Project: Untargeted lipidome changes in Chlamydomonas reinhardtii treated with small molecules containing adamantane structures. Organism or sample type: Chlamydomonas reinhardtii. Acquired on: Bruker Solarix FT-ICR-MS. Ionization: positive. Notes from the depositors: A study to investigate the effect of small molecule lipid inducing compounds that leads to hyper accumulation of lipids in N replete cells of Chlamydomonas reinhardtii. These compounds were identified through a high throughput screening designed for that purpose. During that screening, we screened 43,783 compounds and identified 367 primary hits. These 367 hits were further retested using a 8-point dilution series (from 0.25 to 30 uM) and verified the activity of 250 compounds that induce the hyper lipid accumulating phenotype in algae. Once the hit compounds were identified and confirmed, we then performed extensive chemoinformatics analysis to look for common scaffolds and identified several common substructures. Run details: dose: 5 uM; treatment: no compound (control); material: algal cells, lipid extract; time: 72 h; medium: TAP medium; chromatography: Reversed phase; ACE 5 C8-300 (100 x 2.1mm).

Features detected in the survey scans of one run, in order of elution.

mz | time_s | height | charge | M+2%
1924.253 | 3439 | 3.0e6 | - | -
1940.925 | 3440 | 4.8e6 | - | -
1932.554 | 3443 | 5.1e6 | - | -
1936.730 | 3444 | 5.8e6 | - | -
648.020 | 3446 | 2.3e6 | - | -
1945.134 | 3448 | 3.1e6 | - | -
648.395 | 3448 | 2.1e6 | - | -
1928.396 | 3449 | 4.3e6 | - | -
647.455 | 3449 | 2.3e6 | - | -
648.025 | 3450 | 2.1e6 | - | -
647.498 | 3453 | 1.9e6 | - | -
647.934 | 3454 | 1.7e6 | - | -
1924.220 | 3457 | 3.1e6 | - | -
648.365 | 3461 | 1.7e6 | - | -
1945.093 | 3463 | 3.2e6 | - | -
647.900 | 3466 | 3.0e6 | - | -
1940.836 | 3476 | 4.8e6 | - | -
648.533 | 3476 | 1.6e6 | - | -
1924.185 | 3478 | 3.0e6 | - | -
648.068 | 3478 | 2.8e6 | - | -
647.990 | 3480 | 2.4e6 | 2 | -
647.522 | 3480 | 2.0e6 | - | -
1936.687 | 3482 | 5.7e6 | - | -
648.013 | 3482 | 1.7e6 | - | -
1928.316 | 3486 | 4.2e6 | - | -
1924.180 | 3486 | 2.9e6 | - | -
1936.650 | 3487 | 5.6e6 | - | -
1945.059 | 3487 | 3.0e6 | - | -
647.768 | 3494 | 1.9e6 | 2 | -
1936.680 | 3495 | 5.6e6 | - | -
647.871 | 3498 | 1.9e6 | - | -
1924.226 | 3501 | 3.0e6 | - | -
1932.524 | 3502 | 5.2e6 | - | -
647.826 | 3502 | 2.5e6 | - | -
1928.365 | 3503 | 4.5e6 | - | -
1936.698 | 3506 | 5.8e6 | - | -
647.748 | 3508 | 2.1e6 | - | -
1945.101 | 3510 | 2.9e6 | - | -
648.181 | 3510 | 2.1e6 | - | -
1940.892 | 3511 | 4.6e6 | - | -
